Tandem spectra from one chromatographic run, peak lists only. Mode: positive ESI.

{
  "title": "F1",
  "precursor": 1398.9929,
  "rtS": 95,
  "Mz": [104.9927, 158.9642, 172.9799, 186.9956, 226.9516, 240.9671, 254.9826, 362.9266, 376.9417, 430.9134, 439.2038, 444.9292, 463.2211, 492.4047, 495.2661, 496.2709, 520.4369, 551.3286],
  "y": [293, 683, 378, 67, 999, 591, 107, 191, 190, 136, 122, 113, 102, 106, 490, 117, 124, 181]
}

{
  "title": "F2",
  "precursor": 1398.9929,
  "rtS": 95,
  "Mz": [104.9927, 158.9641, 172.9797, 226.9514, 240.9670, 254.9826, 362.9256, 376.9421, 430.9131, 439.2037, 444.9294, 492.4038, 495.2659, 496.2692, 520.4363, 551.3296, 552.3347, 685.4382],
  "y": [301, 643, 442, 999, 595, 152, 157, 156, 129, 132, 156, 77, 534, 180, 110, 179, 83, 60]
}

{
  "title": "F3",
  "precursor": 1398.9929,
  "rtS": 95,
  "Mz": [104.9928, 158.9641, 172.9798, 186.9958, 226.9515, 240.9672, 254.9831, 362.9268, 376.9421, 430.9140, 439.2036, 444.9295, 492.4055, 495.2662, 496.2686, 520.4379, 551.3313, 552.3311],
  "y": [362, 677, 431, 79, 999, 582, 101, 150, 122, 125, 129, 104, 90, 496, 171, 105, 129, 84]
}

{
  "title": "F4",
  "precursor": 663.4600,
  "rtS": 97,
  "Mz": [104.9927, 158.9641, 172.9798, 186.9954, 226.9514, 240.9670, 254.9827, 383.1405, 384.1435, 439.2032, 440.2064, 495.2659, 496.2689, 497.2721, 551.3285, 552.3317],
  "y": [104, 133, 285, 76, 146, 316, 115, 108, 24, 459, 145, 999, 351, 56, 122, 53]
}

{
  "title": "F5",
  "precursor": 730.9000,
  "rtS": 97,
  "Mz": [104.9927, 158.9641, 172.9798, 186.9955, 226.9515, 240.9671, 241.9702, 254.9827, 376.9420, 728.4951, 728.9987],
  "y": [153, 271, 550, 127, 501, 999, 52, 332, 22, 25, 25]
}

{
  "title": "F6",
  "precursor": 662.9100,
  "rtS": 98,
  "Mz": [104.9927, 158.9641, 172.9798, 186.9954, 226.9514, 240.9670, 254.9826, 383.1405, 439.2031, 440.2063, 495.2658, 496.2688, 551.3286, 552.3315],
  "y": [85, 113, 248, 65, 128, 280, 98, 98, 461, 120, 999, 319, 129, 51]
}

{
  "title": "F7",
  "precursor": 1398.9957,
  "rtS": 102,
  "Mz": [104.9928, 158.9641, 172.9801, 220.9346, 226.9513, 234.9504, 248.9660, 249.9266, 288.9219, 302.9377, 350.8926, 364.9066, 439.2020, 495.2661, 496.2703, 520.4325, 551.3294, 685.4326],
  "y": [523, 555, 230, 553, 246, 610, 215, 201, 692, 636, 255, 347, 326, 999, 240, 218, 332, 228]
}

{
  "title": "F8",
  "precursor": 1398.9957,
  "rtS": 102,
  "Mz": [104.9928, 158.9643, 220.9348, 226.9511, 234.9504, 235.9101, 248.9653, 249.9249, 288.9218, 302.9370, 350.8928, 364.9071, 378.9244, 439.2046, 495.2661, 496.2683, 520.4351, 551.3295],
  "y": [520, 541, 713, 271, 753, 228, 286, 245, 841, 526, 215, 292, 210, 260, 999, 372, 211, 400]
}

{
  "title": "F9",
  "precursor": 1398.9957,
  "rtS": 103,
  "Mz": [104.9929, 158.9642, 220.9346, 226.9510, 234.9499, 235.9100, 248.9657, 249.9259, 288.9217, 296.9206, 302.9385, 310.9351, 314.9307, 316.9524, 350.8932, 364.9086, 378.9244, 495.2659],
  "y": [479, 431, 999, 193, 936, 289, 262, 421, 804, 226, 564, 168, 168, 181, 483, 448, 249, 410]
}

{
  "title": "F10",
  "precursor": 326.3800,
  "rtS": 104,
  "Mz": [74.0972, 90.9773, 98.9847, 116.9951, 134.9966, 174.9922, 227.8973, 229.8927, 237.9193, 246.9440, 247.9039, 250.9372, 252.9326, 264.9544, 265.9141, 268.9480, 297.9031, 326.3781],
  "y": [401, 60, 999, 39, 34, 85, 94, 49, 48, 88, 89, 82, 42, 79, 119, 58, 38, 799]
}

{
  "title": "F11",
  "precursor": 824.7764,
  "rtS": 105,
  "Mz": [74.0972, 75.1005, 90.9773, 104.9926, 106.9511, 158.9645, 172.9796, 220.9348, 234.9495, 248.9659, 288.9217, 296.9202, 302.9373, 364.9078],
  "y": [742, 36, 999, 128, 21, 84, 22, 141, 131, 41, 57, 44, 37, 21]
}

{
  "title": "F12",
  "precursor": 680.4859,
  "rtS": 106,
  "Mz": [64.9780, 88.9789, 90.9773, 104.9926, 106.9512, 158.9641, 220.9346, 234.9501, 250.9401, 260.9589, 264.9543, 314.9316, 383.1379, 439.2026, 440.2061, 495.2652, 496.2693, 551.3270],
  "y": [23, 49, 999, 114, 25, 72, 103, 117, 36, 44, 59, 25, 57, 253, 75, 481, 166, 61]
}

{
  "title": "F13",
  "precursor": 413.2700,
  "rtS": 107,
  "Mz": [74.0972, 75.1006, 88.9788, 90.9772, 104.9926, 171.0054, 189.0164, 220.9348, 228.9333, 232.9284, 246.9444, 250.9382, 260.9597, 264.9542, 278.9695, 301.1417, 302.1421, 413.2674],
  "y": [883, 117, 118, 999, 124, 62, 106, 71, 32, 173, 141, 215, 74, 220, 36, 201, 32, 168]
}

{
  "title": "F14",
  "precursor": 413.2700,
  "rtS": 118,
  "Mz": [64.9781, 74.0973, 87.9824, 88.9788, 90.9773, 104.9928, 107.9672, 171.0052, 189.0157, 220.9346, 301.1409, 302.1436, 413.2668],
  "y": [84, 236, 23, 155, 999, 102, 57, 60, 126, 55, 223, 46, 204]
}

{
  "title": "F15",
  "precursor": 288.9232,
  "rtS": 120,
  "Mz": [64.9782, 74.0972, 84.9604, 90.9773, 95.0862, 102.9708, 120.9812, 134.9968, 212.9052, 214.9020, 220.9354, 230.9153, 232.9104, 243.0534],
  "y": [65, 160, 122, 999, 21, 31, 23, 21, 37, 21, 21, 48, 28, 21]
}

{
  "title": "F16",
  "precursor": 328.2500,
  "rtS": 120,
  "Mz": [74.0972, 75.1005, 90.9773, 98.9848, 104.9929, 107.9673, 116.9953, 174.9922, 254.8822, 256.8786, 298.8715, 300.8690],
  "y": [999, 45, 324, 530, 40, 84, 21, 40, 64, 94, 41, 60]
}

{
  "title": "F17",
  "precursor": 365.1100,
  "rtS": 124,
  "Mz": [74.0972, 80.9485, 88.9787, 90.9773, 158.9642, 203.0524, 266.8887, 268.8853, 270.8836, 365.1053],
  "y": [155, 25, 35, 999, 238, 67, 35, 32, 32, 171]
}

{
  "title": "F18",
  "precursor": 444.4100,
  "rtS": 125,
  "Mz": [74.0972, 75.1004, 88.9788, 90.9773, 91.0580, 104.9927, 107.9673, 158.9641, 164.9209, 167.0558, 170.9624, 172.9793, 220.9346, 359.0287],
  "y": [999, 48, 23, 749, 57, 22, 22, 135, 25, 34, 23, 39, 92, 40]
}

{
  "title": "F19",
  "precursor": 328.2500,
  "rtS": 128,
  "Mz": [74.0972, 75.1005, 90.9773, 98.9847, 107.9673, 116.9953, 174.9922],
  "y": [999, 47, 135, 598, 122, 26, 44]
}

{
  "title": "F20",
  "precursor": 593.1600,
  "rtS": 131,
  "Mz": [73.0475, 90.9772, 91.0580, 107.9672, 158.9639, 167.0553, 181.0237, 239.0951, 268.9789, 285.0099, 286.0101, 287.0085, 299.0616, 300.0618, 301.0590, 303.0203, 355.0698, 418.9947],
  "y": [143, 331, 999, 77, 77, 133, 28, 191, 46, 342, 78, 27, 197, 55, 23, 93, 24, 49]
}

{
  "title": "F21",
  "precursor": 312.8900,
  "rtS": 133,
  "Mz": [74.0972, 90.9772, 107.9672, 158.9642, 175.0342, 225.0428],
  "y": [178, 999, 159, 67, 42, 40]
}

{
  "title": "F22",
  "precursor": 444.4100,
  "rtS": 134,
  "Mz": [74.0972, 75.1004, 90.9773, 91.0580, 107.9673, 158.9642, 167.0557, 172.9797, 220.9350, 359.0282],
  "y": [999, 49, 516, 78, 22, 104, 61, 26, 54, 69]
}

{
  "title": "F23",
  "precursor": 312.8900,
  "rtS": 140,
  "Mz": [74.0972, 90.9773, 107.9672, 158.9639, 175.0343, 225.0434, 299.0627],
  "y": [194, 999, 199, 74, 43, 52, 24]
}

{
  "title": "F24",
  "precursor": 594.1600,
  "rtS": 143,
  "Mz": [73.0475, 90.9772, 91.0580, 107.9671, 158.9641, 167.0555, 221.0850, 239.0948, 240.0961, 268.9780, 285.0095, 286.0093, 287.0070, 299.0616, 300.0623, 303.0183, 355.0695, 418.9937],
  "y": [150, 136, 999, 46, 57, 134, 42, 175, 54, 64, 404, 106, 49, 179, 56, 78, 58, 62]
}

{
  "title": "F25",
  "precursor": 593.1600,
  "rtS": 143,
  "Mz": [73.0476, 90.9772, 91.0580, 92.0570, 92.0620, 107.9674, 167.0557, 225.0428, 239.0949, 268.9785, 285.0096, 286.0103, 299.0622, 300.0615, 303.0197, 355.0701, 418.9951],
  "y": [160, 125, 999, 22, 21, 47, 154, 24, 207, 64, 411, 106, 211, 44, 89, 70, 56]
}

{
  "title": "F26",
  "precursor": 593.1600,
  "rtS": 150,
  "Mz": [73.0476, 90.9773, 91.0581, 92.0572, 167.0557, 225.0431, 239.0949, 240.0963, 268.9777, 285.0097, 286.0096, 287.0070, 299.0616, 300.0616, 303.0197, 344.9771, 355.0706, 418.9951],
  "y": [170, 92, 999, 21, 148, 21, 224, 44, 69, 415, 114, 38, 224, 45, 117, 34, 50, 50]
}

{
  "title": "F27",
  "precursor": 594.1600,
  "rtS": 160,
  "Mz": [73.0476, 90.9772, 91.0580, 92.0574, 93.0372, 167.0556, 225.0441, 239.0948, 268.9784, 285.0096, 286.0100, 287.0082, 299.0613, 300.0626, 301.0610, 303.0211, 344.9749, 418.9942],
  "y": [134, 84, 999, 51, 34, 160, 35, 196, 57, 449, 101, 65, 226, 42, 34, 77, 35, 43]
}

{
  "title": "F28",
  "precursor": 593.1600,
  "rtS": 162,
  "Mz": [73.0476, 90.9772, 91.0580, 92.0574, 93.0371, 158.9644, 167.0556, 239.0950, 254.8999, 268.9783, 285.0095, 286.0108, 299.0612, 300.0617, 303.0197, 344.9756, 355.0698, 418.9949],
  "y": [132, 169, 999, 39, 38, 88, 153, 190, 39, 45, 371, 80, 183, 45, 82, 45, 38, 56]
}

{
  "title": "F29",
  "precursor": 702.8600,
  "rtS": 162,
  "Mz": [90.9772, 158.9641, 226.9514, 227.9550],
  "y": [582, 809, 999, 38]
}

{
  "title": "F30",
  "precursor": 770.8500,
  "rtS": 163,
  "Mz": [90.9773, 158.9642, 226.9515, 227.9548],
  "y": [459, 659, 999, 37]
}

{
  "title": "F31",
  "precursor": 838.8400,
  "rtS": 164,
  "Mz": [158.9641, 226.9515, 227.9546, 294.9389, 362.9262, 430.9142],
  "y": [188, 999, 36, 31, 114, 41]
}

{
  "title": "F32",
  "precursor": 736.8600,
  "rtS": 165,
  "Mz": [158.9641, 226.9515, 227.9548, 294.9384, 362.9263, 430.9138],
  "y": [383, 999, 39, 42, 160, 50]
}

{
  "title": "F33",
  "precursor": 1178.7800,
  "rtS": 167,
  "Mz": [226.9513, 227.9546, 294.9386, 362.9258, 363.9292, 430.9134, 431.9169, 498.9008, 566.8883, 634.8749, 702.8620, 770.8494, 838.8380],
  "y": [999, 36, 81, 479, 29, 450, 31, 151, 145, 87, 76, 41, 20]
}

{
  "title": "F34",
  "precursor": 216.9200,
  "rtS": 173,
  "Mz": [80.9485, 82.9454, 90.9772],
  "y": [999, 367, 455]
}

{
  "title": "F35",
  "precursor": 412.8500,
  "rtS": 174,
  "Mz": [80.9485, 82.9455, 90.9772, 148.9352, 158.9642, 216.9227, 218.9196],
  "y": [999, 464, 699, 32, 143, 75, 37]
}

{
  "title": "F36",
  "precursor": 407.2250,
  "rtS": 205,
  "Mz": [74.0972, 80.9486, 82.9456, 170.9705, 220.9936, 349.1832, 350.1879, 407.2273],
  "y": [21, 114, 31, 6, 6, 61, 9, 999]
}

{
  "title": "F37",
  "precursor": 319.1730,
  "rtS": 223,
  "Mz": [62.9825, 74.0972, 80.9486, 82.9456, 124.9377, 140.9034, 164.9308, 199.0110, 220.9929, 247.0259, 261.1302, 268.8909, 277.1408, 319.1726],
  "y": [8, 55, 173, 127, 11, 7, 32, 14, 52, 7, 8, 11, 8, 999]
}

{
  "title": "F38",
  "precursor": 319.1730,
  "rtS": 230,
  "Mz": [62.9826, 74.0972, 80.9486, 82.9455, 124.9378, 164.9183, 164.9313, 199.0105, 220.9922, 229.0143, 247.0254, 251.8873, 261.1304, 267.8828, 268.8905, 319.1725],
  "y": [5, 116, 139, 101, 5, 7, 34, 13, 41, 6, 17, 6, 13, 5, 17, 999]
}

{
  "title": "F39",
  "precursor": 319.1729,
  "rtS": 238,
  "Mz": [74.0972, 80.9485, 82.9456, 83.0857, 140.0007, 142.9485, 164.9315, 180.9476, 219.8983, 220.9923, 229.0129, 247.0252, 250.8793, 251.8870, 265.8654, 268.8907, 319.1725],
  "y": [269, 177, 110, 7, 8, 8, 56, 8, 9, 30, 9, 10, 13, 13, 10, 47, 999]
}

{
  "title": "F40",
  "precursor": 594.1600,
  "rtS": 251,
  "Mz": [73.0476, 91.0580, 92.0574, 93.0549, 109.0686, 167.0556, 239.0953, 240.0959, 268.9783, 285.0096, 286.0106, 287.0085, 299.0617, 300.0626, 303.0204, 344.9778, 355.0703, 418.9946],
  "y": [154, 999, 23, 35, 36, 181, 170, 43, 64, 355, 83, 70, 179, 73, 95, 36, 50, 53]
}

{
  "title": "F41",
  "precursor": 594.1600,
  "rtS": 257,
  "Mz": [73.0475, 91.0580, 92.0575, 93.0549, 167.0555, 239.0949, 240.0956, 268.9777, 285.0093, 286.0093, 287.0105, 299.0613, 300.0622, 303.0206, 344.9760, 355.0700, 418.9940],
  "y": [157, 999, 47, 22, 147, 167, 49, 76, 352, 114, 35, 186, 54, 96, 21, 61, 47]
}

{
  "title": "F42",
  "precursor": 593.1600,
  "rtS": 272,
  "Mz": [73.0476, 91.0581, 167.0557, 239.0954, 240.0958, 268.9782, 284.9802, 285.0096, 286.0103, 287.0071, 299.0615, 300.0613, 303.0199, 355.0711, 418.9954],
  "y": [143, 999, 178, 172, 21, 60, 20, 419, 82, 23, 195, 44, 99, 74, 61]
}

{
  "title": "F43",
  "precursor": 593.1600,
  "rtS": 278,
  "Mz": [73.0475, 91.0580, 92.0571, 93.0374, 167.0558, 225.0426, 239.0952, 240.0963, 268.9780, 285.0094, 286.0103, 287.0072, 299.0612, 300.0624, 303.0197, 344.9753, 355.0701, 418.9950],
  "y": [147, 999, 34, 44, 155, 22, 215, 23, 72, 409, 95, 25, 196, 42, 99, 55, 26, 42]
}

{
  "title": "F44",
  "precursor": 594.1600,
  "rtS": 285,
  "Mz": [73.0475, 91.0580, 92.0575, 167.0556, 225.0430, 239.0947, 240.0951, 241.0918, 268.9775, 285.0094, 286.0085, 287.0078, 299.0615, 300.0627, 303.0216, 355.0689, 418.9939],
  "y": [128, 999, 47, 150, 26, 197, 26, 22, 54, 351, 94, 70, 162, 23, 74, 40, 25]
}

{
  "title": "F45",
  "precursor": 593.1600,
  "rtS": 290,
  "Mz": [73.0476, 91.0580, 92.0573, 93.0550, 167.0555, 239.0952, 268.9789, 285.0095, 286.0094, 287.0089, 299.0620, 300.0619, 303.0200, 344.9753, 355.0698, 418.9953],
  "y": [149, 999, 54, 27, 153, 227, 41, 422, 95, 25, 227, 50, 105, 44, 49, 63]
}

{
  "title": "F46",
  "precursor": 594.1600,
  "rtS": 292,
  "Mz": [73.0476, 91.0580, 92.0574, 167.0556, 239.0950, 240.0961, 268.9780, 283.0301, 285.0097, 286.0103, 287.0079, 299.0610, 300.0619, 301.0595, 303.0204, 344.9754, 355.0681, 418.9937],
  "y": [175, 999, 45, 168, 182, 20, 53, 21, 369, 126, 75, 222, 62, 41, 93, 51, 52, 57]
}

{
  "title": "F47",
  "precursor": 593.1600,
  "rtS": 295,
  "Mz": [73.0475, 91.0580, 92.0575, 93.0372, 167.0554, 225.0434, 239.0950, 240.0962, 268.9783, 285.0095, 286.0099, 287.0085, 299.0614, 300.0618, 303.0206, 344.9752, 355.0706, 418.9946],
  "y": [132, 999, 41, 25, 146, 20, 203, 41, 68, 413, 122, 26, 194, 56, 107, 43, 26, 61]
}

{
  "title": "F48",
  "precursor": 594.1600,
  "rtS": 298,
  "Mz": [73.0477, 91.0580, 92.0569, 93.0373, 149.0452, 167.0557, 239.0948, 240.0951, 268.9778, 285.0095, 286.0098, 299.0615, 300.0620, 301.0599, 303.0186, 344.9754, 355.0689, 418.9933],
  "y": [166, 999, 25, 22, 24, 165, 197, 54, 55, 458, 94, 224, 61, 23, 96, 23, 61, 53]
}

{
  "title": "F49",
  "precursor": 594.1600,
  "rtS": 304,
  "Mz": [73.0477, 91.0580, 92.0569, 167.0553, 221.0837, 239.0949, 268.9781, 284.9797, 285.0096, 286.0110, 287.0076, 299.0621, 300.0624, 303.0213, 304.0192, 344.9749, 355.0708, 418.9951],
  "y": [148, 999, 25, 159, 24, 166, 63, 22, 391, 98, 67, 186, 39, 85, 37, 23, 50, 56]
}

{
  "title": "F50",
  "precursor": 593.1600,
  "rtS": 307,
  "Mz": [73.0476, 91.0581, 92.0571, 93.0372, 167.0556, 221.0839, 239.0950, 240.0966, 268.9786, 285.0097, 286.0099, 287.0072, 299.0622, 300.0613, 303.0205, 344.9757, 355.0703, 418.9945],
  "y": [157, 999, 23, 22, 139, 23, 250, 22, 50, 449, 85, 26, 251, 64, 94, 60, 69, 64]
}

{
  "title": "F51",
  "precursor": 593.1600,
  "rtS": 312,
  "Mz": [73.0476, 91.0580, 92.0574, 114.0734, 167.0558, 225.0426, 239.0949, 240.0953, 268.9777, 285.0093, 286.0111, 287.0065, 299.0610, 300.0617, 303.0201, 344.9760, 355.0703, 418.9947],
  "y": [164, 999, 23, 21, 159, 48, 185, 30, 58, 384, 112, 50, 223, 58, 130, 25, 67, 57]
}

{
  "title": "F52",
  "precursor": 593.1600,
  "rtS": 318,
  "Mz": [73.0476, 79.0216, 91.0580, 92.0571, 93.0372, 167.0555, 239.0952, 240.0959, 268.9777, 285.0095, 286.0097, 287.0075, 299.0616, 300.0611, 301.0594, 303.0208, 355.0693, 418.9934],
  "y": [126, 23, 999, 23, 21, 172, 211, 25, 59, 386, 111, 57, 191, 53, 26, 105, 53, 89]
}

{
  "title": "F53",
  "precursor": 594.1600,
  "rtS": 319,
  "Mz": [73.0476, 91.0580, 92.0572, 93.0374, 167.0558, 239.0950, 240.0961, 268.9780, 285.0096, 286.0109, 287.0078, 299.0616, 300.0626, 301.0583, 303.0208, 344.9750, 355.0700, 418.9932],
  "y": [140, 999, 25, 23, 142, 187, 48, 61, 372, 96, 77, 149, 26, 28, 84, 24, 49, 29]
}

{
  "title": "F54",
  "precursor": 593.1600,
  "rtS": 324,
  "Mz": [73.0476, 91.0580, 92.0572, 167.0557, 239.0948, 240.0970, 268.9783, 285.0094, 286.0094, 287.0092, 299.0624, 300.0619, 303.0210, 355.0696, 418.9934],
  "y": [149, 999, 21, 144, 202, 23, 62, 412, 99, 30, 214, 73, 103, 66, 21]
}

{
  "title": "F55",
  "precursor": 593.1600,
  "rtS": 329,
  "Mz": [73.0475, 91.0580, 92.0571, 93.0375, 149.0447, 167.0556, 239.0945, 268.9780, 285.0094, 286.0092, 287.0081, 299.0621, 300.0626, 301.0602, 303.0197, 304.0208, 355.0702, 418.9947],
  "y": [159, 999, 26, 43, 25, 158, 209, 27, 461, 93, 69, 219, 23, 21, 83, 21, 58, 49]
}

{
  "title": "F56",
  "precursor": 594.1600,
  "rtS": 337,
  "Mz": [73.0476, 91.0580, 92.0574, 93.0551, 167.0554, 225.0421, 239.0948, 240.0954, 268.9774, 285.0093, 286.0097, 287.0071, 299.0618, 300.0616, 303.0195, 344.9775, 355.0693, 418.9946],
  "y": [156, 999, 51, 23, 173, 21, 190, 40, 62, 375, 103, 64, 211, 39, 96, 21, 49, 52]
}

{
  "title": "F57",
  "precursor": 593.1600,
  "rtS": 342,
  "Mz": [73.0475, 91.0580, 93.0372, 167.0553, 239.0953, 240.0960, 266.9995, 268.9781, 285.0096, 286.0103, 287.0071, 299.0618, 300.0614, 303.0204, 344.9757, 355.0699, 418.9938],
  "y": [156, 999, 20, 157, 195, 58, 20, 59, 395, 91, 48, 208, 47, 93, 50, 74, 51]
}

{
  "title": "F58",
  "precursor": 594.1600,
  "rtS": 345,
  "Mz": [73.0476, 91.0580, 92.0575, 93.0372, 93.0548, 167.0557, 239.0947, 268.9771, 285.0097, 286.0099, 287.0071, 299.0617, 300.0620, 301.0582, 303.0209, 344.9773, 355.0692, 418.9939],
  "y": [135, 999, 55, 44, 22, 142, 149, 51, 365, 96, 65, 198, 47, 27, 100, 22, 49, 25]
}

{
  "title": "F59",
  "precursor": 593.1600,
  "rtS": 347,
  "Mz": [73.0476, 91.0580, 92.0570, 149.0452, 167.0555, 239.0948, 240.0972, 268.9788, 285.0091, 286.0100, 287.0089, 299.0615, 300.0613, 303.0216, 344.9772, 355.0696, 356.0693, 418.9946],
  "y": [135, 999, 28, 24, 157, 217, 27, 62, 361, 116, 50, 175, 61, 103, 26, 44, 22, 23]
}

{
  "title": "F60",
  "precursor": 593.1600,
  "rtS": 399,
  "Mz": [73.0475, 91.0580, 92.0437, 109.0685, 167.0555, 225.0428, 239.0945, 268.9771, 285.0094, 286.0106, 287.0072, 299.0613, 300.0625, 303.0205, 344.9757, 355.0689, 418.9954],
  "y": [137, 999, 27, 23, 153, 20, 166, 48, 421, 99, 30, 207, 60, 90, 58, 48, 55]
}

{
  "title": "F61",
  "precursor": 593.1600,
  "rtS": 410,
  "Mz": [73.0476, 91.0580, 92.0570, 149.0456, 167.0553, 239.0948, 268.9784, 285.0094, 286.0098, 287.0065, 299.0611, 300.0616, 303.0207, 355.0685, 418.9941, 419.9919],
  "y": [153, 999, 49, 29, 166, 198, 63, 443, 94, 24, 211, 56, 73, 33, 79, 21]
}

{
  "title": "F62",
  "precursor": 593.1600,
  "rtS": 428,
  "Mz": [73.0476, 79.0220, 91.0580, 92.0573, 167.0558, 239.0954, 240.0960, 268.9780, 269.9786, 285.0093, 286.0087, 287.0075, 299.0618, 300.0624, 303.0198, 344.9770, 355.0703, 418.9941],
  "y": [154, 22, 999, 32, 168, 188, 22, 54, 25, 433, 90, 27, 199, 27, 65, 29, 80, 71]
}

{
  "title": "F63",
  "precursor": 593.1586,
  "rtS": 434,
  "Mz": [73.0476, 91.0580, 93.0372, 114.0736, 149.0453, 167.0555, 225.0426, 239.0950, 268.9774, 285.0093, 286.0086, 287.0060, 299.0610, 303.0210, 344.9728, 355.0696, 356.0682, 418.9936],
  "y": [158, 999, 32, 25, 22, 174, 22, 191, 38, 379, 72, 69, 196, 99, 33, 28, 27, 69]
}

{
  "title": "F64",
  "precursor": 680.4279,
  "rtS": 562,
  "Mz": [99.0445, 101.0601, 113.0600, 117.0912, 131.0703, 133.0861, 134.0892, 145.0863, 175.0963, 177.1121, 239.1736, 244.1286, 525.2877, 613.3416, 678.3361],
  "y": [47, 152, 65, 22, 71, 999, 74, 82, 20, 196, 24, 47, 21, 39, 21]
}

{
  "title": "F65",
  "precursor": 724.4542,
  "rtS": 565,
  "Mz": [101.0601, 113.0599, 117.0912, 127.0755, 131.0702, 133.0861, 134.0894, 145.0856, 175.0960, 177.1122],
  "y": [133, 52, 53, 24, 92, 999, 69, 58, 25, 204]
}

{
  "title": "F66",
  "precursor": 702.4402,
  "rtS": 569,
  "Mz": [99.0446, 101.0601, 102.0683, 113.0599, 117.0911, 131.0703, 133.0860, 134.0893, 139.0751, 145.0864, 177.1124, 199.0965, 227.0911, 241.1053, 243.1227, 526.2908, 700.3761],
  "y": [22, 116, 35, 161, 26, 100, 999, 64, 35, 108, 141, 56, 199, 27, 126, 21, 100]
}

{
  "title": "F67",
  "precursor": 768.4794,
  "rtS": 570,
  "Mz": [113.0603, 117.0913, 124.0811, 131.0704, 133.0859, 134.0898, 145.0862, 175.0977, 177.1123, 766.3917],
  "y": [60, 28, 28, 97, 999, 75, 85, 23, 126, 23]
}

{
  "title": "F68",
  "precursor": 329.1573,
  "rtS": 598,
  "Mz": [74.0972, 89.0604, 98.9847, 243.1205, 329.1570],
  "y": [46, 22, 100, 23, 999]
}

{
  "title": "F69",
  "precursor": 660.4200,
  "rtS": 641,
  "Mz": [103.0396, 105.0339, 113.0601, 114.0635, 133.0861, 134.0900, 177.1133, 183.1020, 201.0914, 227.1277, 367.2110, 463.2506, 481.2625, 482.2660, 640.4643],
  "y": [31, 47, 999, 87, 432, 33, 55, 31, 73, 48, 60, 38, 216, 43, 31]
}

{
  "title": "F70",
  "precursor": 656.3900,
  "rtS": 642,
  "Mz": [107.0861, 113.0601, 133.0860, 135.0804, 137.0962, 163.0752, 169.0494, 177.1126, 179.1063, 181.0858, 181.1217, 197.1172, 207.1015, 225.1120, 226.1154, 227.1279, 239.1269, 241.1433],
  "y": [82, 480, 803, 134, 115, 201, 128, 114, 143, 169, 103, 181, 104, 999, 130, 79, 122, 283]
}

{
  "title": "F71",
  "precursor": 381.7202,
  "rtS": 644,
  "Mz": [70.0659, 89.0604, 107.0860, 113.0601, 125.0964, 133.0651, 135.0806, 153.0911, 158.0926, 163.0755, 175.1192, 181.0860, 182.0895, 198.1126],
  "y": [32, 33, 62, 38, 74, 33, 180, 90, 40, 40, 154, 999, 120, 150]
}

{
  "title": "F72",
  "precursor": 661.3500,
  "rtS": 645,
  "Mz": [99.0445, 105.0339, 113.0601, 133.0861, 177.1125, 183.0830, 201.0911, 203.1069, 367.2101, 437.2365, 439.2028, 463.2504, 481.2628, 482.2643, 495.2644, 525.2858, 659.3276, 661.3404],
  "y": [6, 16, 113, 119, 18, 6, 14, 6, 18, 11, 14, 15, 63, 10, 26, 6, 34, 999]
}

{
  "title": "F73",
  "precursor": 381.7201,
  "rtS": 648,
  "Mz": [70.0659, 107.0860, 111.0808, 112.0874, 125.0964, 133.0652, 135.0806, 153.0911, 158.0926, 163.0754, 175.1192, 181.0860, 182.0894, 198.1126],
  "y": [33, 55, 20, 24, 78, 28, 181, 83, 31, 34, 154, 999, 116, 156]
}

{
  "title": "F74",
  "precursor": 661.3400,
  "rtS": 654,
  "Mz": [105.0341, 113.0602, 133.0862, 167.0699, 173.0597, 177.1127, 183.0832, 203.1067, 227.1277, 437.2343, 439.2024, 463.2516, 481.2634, 495.2659, 659.3271, 661.3408],
  "y": [28, 78, 87, 9, 10, 15, 11, 9, 11, 11, 10, 12, 23, 24, 13, 999]
}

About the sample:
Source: Theonella swinhoei
Instrument: Q Exactive
Strain: yellow chemotype
Title: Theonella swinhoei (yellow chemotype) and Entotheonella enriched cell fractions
